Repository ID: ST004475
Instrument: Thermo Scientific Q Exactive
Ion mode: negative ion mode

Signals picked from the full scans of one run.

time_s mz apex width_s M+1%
63 118.918 6.6e5 2 -
64 160.935 6.0e5 16 -
68 695.312 9.2e5 8 38
69 417.322 4.4e6 7 22
69 388.156 6.1e5 7 27
69 165.041 9.8e6 6 4
69 149.009 2.0e6 6 3
69 489.277 7.9e5 4 36
70 313.078 7.2e6 6 7
70 473.282 3.7e6 4 27
70 365.246 1.8e6 6 20
70 667.532 1.7e6 5 42
70 91.022 1.4e6 4 -
70 447.064 1.2e6 6 26
70 421.226 1.0e6 4 18
70 166.040 9.9e5 6 -
70 434.266 8.2e5 6 28
70 93.001 5.0e5 6 -
70 698.286 4.3e5 5 32
70 389.291 4.7e7 6 23
70 325.184 2.3e6 5 18
70 314.078 1.3e6 6 9
70 339.200 1.1e6 5 20
70 433.317 9.6e5 6 23
70 371.066 7.2e5 5 25
70 431.301 7.0e5 5 26
70 359.048 4.9e5 5 -
70 666.536 4.2e5 6 -
70 375.275 4.1e5 6 30
70 491.359 3.9e5 5 26
71 311.169 2.1e6 5 17
71 265.148 1.9e6 4 12
71 463.327 1.4e6 5 26
71 240.063 7.9e5 6 -
71 403.270 6.8e5 5 24
71 361.260 5.4e5 5 21
71 373.045 1.9e6 6 23
71 437.240 7.8e5 6 -
71 297.153 7.1e5 5 18
71 305.216 6.7e5 4 15
72 291.200 2.5e6 4 14
72 297.047 2.1e6 6 6
73 239.060 1.4e7 6 -
73 223.028 8.5e6 6 4
73 277.184 4.0e6 3 14
73 240.059 2.0e6 6 6
73 241.056 1.3e6 6 7
73 224.028 1.2e6 6 6
73 374.245 1.2e6 6 21
73 473.218 1.2e6 6 -
73 315.137 7.9e5 3 17
73 298.047 4.3e5 5 -
73 283.264 3.7e7 3 20
73 303.233 1.6e7 3 22
73 411.067 1.4e7 4 18
73 327.233 5.3e6 3 20
73 281.248 5.2e6 3 16
73 329.249 2.0e6 3 23
73 474.063 1.8e6 3 16
73 299.026 1.8e6 6 -
73 585.510 1.3e6 2 39
73 613.541 1.3e6 3 37
73 331.264 1.1e6 3 18
73 305.248 6.6e5 2 -
73 307.264 5.7e5 3 -
73 365.267 5.5e5 2 -
73 337.236 5.0e5 2 -
73 493.071 4.5e5 3 -
73 148.028 4.4e5 4 -
73 269.249 3.7e5 3 -
74 255.233 3.3e7 2 17
74 279.233 5.9e6 2 19
74 301.217 3.3e6 3 20
74 360.200 8.0e5 2 23
74 225.008 5.0e5 10 -
74 233.155 4.3e5 13 -
74 273.186 3.9e5 2 -
74 322.184 5.4e6 3 19
74 282.153 3.5e6 3 15
74 297.243 1.8e6 3 19
74 235.170 1.4e6 3 13
74 320.169 1.2e6 3 24
74 293.176 9.7e5 6 19
74 554.346 9.2e5 3 32
74 299.259 9.0e5 3 21
74 269.212 8.6e5 4 21
74 271.228 6.5e5 4 -
74 582.377 5.4e5 3 33
74 602.346 4.4e5 3 40
74 330.174 4.2e5 2 -
74 300.200 3.9e5 3 -
74 555.272 3.6e5 2 -
75 242.122 1.7e6 7 22
75 242.176 7.0e5 6 -
75 202.091 6.8e5 9 -
75 138.988 5.6e5 9 -
75 280.138 5.2e5 4 -
75 217.108 4.5e5 3 -
75 258.153 3.8e5 3 23
75 172.991 2.9e6 8 6
75 125.900 1.2e6 12 -
75 116.929 1.1e6 19 -
75 314.975 9.3e5 9 -
75 244.137 7.3e5 5 -
75 277.129 7.0e5 7 -
75 215.092 6.9e5 9 -
75 273.134 4.7e5 7 -
75 233.103 4.7e5 8 -
75 291.145 4.4e5 7 -
76 259.118 1.2e6 7 13
76 177.077 7.0e5 8 -
76 187.097 6.4e5 9 -
76 231.087 5.2e5 8 -
76 93.035 4.7e5 11 -
76 245.103 3.9e5 9 -
77 223.020 1.6e6 10 -
77 234.976 5.9e5 12 -
77 128.035 5.6e5 11 -
77 175.061 5.0e5 9 -
77 201.077 4.8e5 9 -
77 314.946 4.8e5 11 -
77 305.023 4.5e5 9 -
77 127.897 4.0e5 12 -
77 173.045 3.8e5 9 -
77 147.946 3.8e5 7 -
77 217.003 8.0e6 12 7
77 123.902 2.9e6 12 -
77 155.874 1.5e6 8 -
77 145.051 1.4e6 9 -
77 159.066 8.5e5 9 7
77 125.899 7.8e5 12 -
77 299.006 7.3e5 10 -
77 158.939 6.5e5 9 -
77 110.976 5.4e5 8 -
77 148.906 5.0e5 3 -
77 174.992 5.0e5 10 -
77 157.872 4.9e5 8 -
77 165.019 4.7e5 9 -
78 141.017 6.4e7 16 4
78 201.025 2.1e6 15 -
78 92.975 3.7e5 16 -
78 129.019 4.1e5 10 -
79 146.908 1.1e6 7 -
79 119.035 8.0e5 12 -
79 248.023 3.5e6 28 -
79 217.976 1.4e6 12 7
79 138.020 1.2e6 24 7
79 146.966 8.4e5 9 -
79 99.926 4.9e5 9 -
79 143.915 4.3e5 8 -
80 98.949 8.8e6 10 -
80 144.045 3.7e5 12 -
81 100.946 2.8e6 10 -
81 105.989 1.2e6 25 -
81 80.917 6.0e5 7 -
81 78.919 5.9e5 7 -
81 143.021 5.7e5 15 -
82 140.963 8.1e5 10 -
82 365.246 5.4e5 9 20
83 165.837 1.5e6 9 -
83 163.840 1.5e6 10 -
83 119.947 3.8e5 9 -
83 167.834 3.6e5 10 -
84 132.868 2.9e6 10 -
84 134.865 1.5e6 12 -
84 136.863 7.9e5 11 -
84 193.815 1.3e6 6 -
84 96.970 1.2e6 12 -
84 141.071 6.1e5 7 -
84 189.861 5.0e5 5 -
84 196.811 4.8e5 7 -
84 154.869 4.5e5 6 -
84 98.967 4.4e5 11 -
84 157.863 4.1e5 6 -
84 171.832 3.7e5 13 -
85 197.808 2.7e7 7 2
85 195.811 2.3e7 7 -
85 153.869 3.8e6 6 -
85 201.802 2.8e6 6 2
85 155.866 2.5e6 6 -
85 172.842 1.5e6 5 -
85 174.839 1.3e6 5 -
85 167.837 1.2e6 15 -
85 169.834 1.0e6 15 -
85 176.836 4.6e5 5 -
85 209.949 5.1e6 3 12
85 134.866 8.4e5 11 -
86 182.930 8.4e6 4 13
86 164.838 6.7e5 10 -
86 192.958 3.8e5 18 -
86 160.842 5.5e6 16 3
86 164.836 1.6e6 16 -
86 166.835 9.7e5 10 -
87 134.895 1.3e7 6 -
87 155.911 5.2e6 5 12
87 136.892 4.0e6 6 -
87 164.839 2.4e6 9 -
87 135.895 1.5e6 7 4
87 159.905 9.1e5 5 8
87 166.836 7.6e5 8 -
87 132.900 6.7e5 6 -
87 225.026 3.9e5 10 -
88 130.889 8.3e5 14 12
88 128.999 4.6e5 10 -
88 168.832 4.2e5 9 -
88 128.892 7.3e5 14 -
90 118.970 4.8e5 24 -
91 116.973 1.4e6 25 -
109 257.819 6.3e5 9 -
110 255.822 6.2e5 9 -
112 85.999 2.0e6 35 1
113 283.264 1.4e6 5 18
114 174.964 6.6e5 32 -
114 311.169 5.1e5 9 17
114 406.167 1.1e7 2 26
114 293.176 2.4e6 2 18
114 329.153 9.2e5 2 -
114 241.012 7.1e5 2 -
114 202.091 4.8e5 2 10
115 554.346 8.1e5 2 25
115 332.059 8.0e5 2 -
115 530.301 6.1e5 2 24
115 514.284 6.1e5 2 24
115 242.176 4.4e5 2 -
116 83.025 4.8e6 3 3
116 248.997 6.1e5 4 11
116 162.842 6.1e5 8 -
116 96.970 5.6e5 11 -
116 80.917 5.4e5 6 -
116 164.839 5.2e5 9 -
116 78.919 4.6e5 6 -
117 197.808 1.8e6 11 2
117 195.811 1.3e6 11 2
119 231.077 5.9e5 10 12
119 217.003 6.0e5 18 -
122 123.902 3.9e5 17 -
142 70.946 1.6e6 15 -
143 72.943 1.3e6 15 -
143 87.973 7.2e5 15 -
144 140.976 1.8e6 15 -
144 142.973 1.8e6 15 -
144 197.973 7.5e5 15 -
144 144.970 5.9e5 15 -
144 89.970 5.3e5 15 -
144 195.976 1.6e6 15 -
144 193.979 1.2e6 15 -
149 117.019 7.2e5 19 6
150 92.928 1.9e6 43 -
150 94.925 1.3e6 43 -
151 100.023 4.5e5 9 -
151 144.012 3.9e5 8 -
152 124.991 1.5e6 5 2
153 198.954 9.4e5 27 -
153 168.066 8.3e5 13 9
153 174.964 7.7e5 4 8
153 116.973 1.5e6 17 -
153 132.012 9.1e5 10 4
153 216.981 8.8e5 4 7
153 302.066 7.4e5 5 11
153 118.970 4.8e5 18 -
154 322.077 7.4e5 4 7
154 164.839 6.2e5 5 -
154 162.842 6.2e5 5 -
154 279.039 6.0e5 5 10
154 155.911 9.1e5 4 16
154 128.999 5.0e5 5 -
154 223.029 4.1e5 5 -
154 225.026 3.9e5 5 -
155 182.930 1.0e6 4 10
155 96.970 7.4e5 12 -
155 218.103 1.8e7 5 10
155 134.895 5.4e6 5 -
155 142.998 3.3e6 7 6
155 226.996 3.3e6 6 6
155 254.080 2.5e6 5 10
155 208.986 2.4e6 7 6
155 160.842 2.1e6 10 2
155 136.892 1.7e6 5 -
155 189.040 1.6e6 5 7
155 226.012 9.7e5 8 6
155 244.100 8.0e5 4 15
155 164.836 6.7e5 9 -
155 173.009 6.6e5 7 7
155 135.895 6.1e5 5 -
155 209.949 4.3e5 6 13
156 167.837 7.0e5 6 -
156 169.834 6.6e5 6 -
157 197.808 5.9e6 8 2
157 195.811 4.8e6 8 2
157 153.869 7.6e5 8 -
157 201.802 6.2e5 8 -
158 155.866 5.0e5 8 -
161 130.051 1.1e6 15 6
161 146.966 8.1e5 20 -
166 89.024 7.4e6 14 6
166 92.034 2.5e6 12 -
166 103.040 9.0e5 16 5
167 126.905 4.0e5 11 -
167 156.991 5.3e5 26 -
168 201.025 3.8e5 27 -
169 217.003 1.0e6 25 -
169 142.020 9.7e5 26 -
169 105.017 4.8e5 19 -
173 134.865 3.0e6 11 -
173 132.868 3.0e6 25 -
173 151.026 3.7e5 8 -
174 112.986 1.2e6 180 3
174 281.099 8.3e5 11 -
175 254.981 7.3e6 6 7
175 136.863 7.8e5 26 -
175 79.957 5.0e5 3 -
175 175.025 4.4e5 10 -
176 164.072 1.1e7 13 10
176 271.004 5.4e5 13 -
176 147.045 4.8e5 12 -
177 121.030 3.4e6 196 -
177 203.082 2.6e6 6 11
177 119.035 7.6e5 15 -
178 160.061 1.2e6 9 6
178 115.040 1.0e6 198 -
178 134.866 4.8e5 7 -
178 125.900 1.1e6 32 -
179 146.046 8.1e5 8 7
179 125.899 7.2e5 35 -
179 127.897 5.0e5 25 -
179 116.035 4.8e5 13 -
179 124.051 4.4e5 5 -
179 143.071 3.8e5 64 -
180 79.957 1.1e6 5 -
180 128.035 2.8e6 10 6
180 125.011 7.9e5 11 -
180 159.066 6.3e5 15 -
180 175.061 4.3e5 13 7
181 187.072 6.1e5 9 7
181 231.098 4.1e5 8 11
181 124.007 3.7e7 11 0
181 237.091 1.3e7 9 8
181 145.014 2.7e6 9 7
181 165.019 2.0e6 9 8
181 129.019 1.6e6 12 -
181 161.045 1.3e6 12 -
181 337.044 1.2e6 9 10
181 159.030 9.4e5 8 7
181 101.024 9.0e5 13 7
181 205.072 8.6e5 9 8
181 305.045 7.6e5 6 11
181 253.086 5.9e5 11 -
181 135.030 5.1e5 11 -
181 216.099 5.1e5 8 -
181 85.029 4.6e5 20 -
181 187.061 4.3e5 10 9
181 187.097 4.1e5 13 11
181 249.022 4.0e5 9 -
181 362.106 4.0e5 9 10
182 224.023 7.3e6 10 6
182 115.004 3.7e6 9 8
182 152.986 1.7e6 9 4
182 119.976 1.6e6 12 -
182 122.976 4.2e5 11 -
182 140.035 3.8e5 8 -
182 71.013 5.2e5 11 -
182 173.045 3.8e5 14 -
183 245.043 1.5e6 11 6
184 348.087 6.0e5 8 13
184 130.039 4.2e5 6 -
185 145.051 6.2e5 23 7
186 134.895 1.2e6 12 -
186 138.971 4.8e5 12 -
187 130.040 6.3e5 5 -
187 136.892 3.8e5 12 -
187 94.981 1.3e6 55 -
188 131.035 9.0e5 17 6
190 130.135 6.5e5 8 -
191 325.184 4.2e5 63 21
193 130.087 5.3e7 38 7
193 255.233 1.7e6 116 16
193 283.264 9.6e5 108 19
193 212.090 6.6e5 33 10
194 155.002 2.5e6 91 -
196 251.070 1.8e6 25 9
196 311.169 6.1e5 56 -
198 126.905 6.7e5 81 -
198 128.072 4.3e5 36 -
199 130.135 6.1e5 2 6
201 195.051 6.2e5 41 -
201 116.929 7.6e5 51 -
201 73.029 7.2e5 91 -
201 160.935 6.3e5 37 -
203 130.135 6.1e5 2 -
207 130.135 5.5e5 3 -
207 130.135 5.5e5 10 -
208 130.040 5.4e5 6 -
209 148.044 2.0e6 32 -
209 188.056 1.0e6 50 8
209 157.123 3.8e5 101 -
216 130.040 4.6e5 4 -
220 130.040 3.9e5 7 -
222 79.957 3.6e5 6 -
226 79.957 6.2e5 4 -
229 124.051 5.2e5 4 -
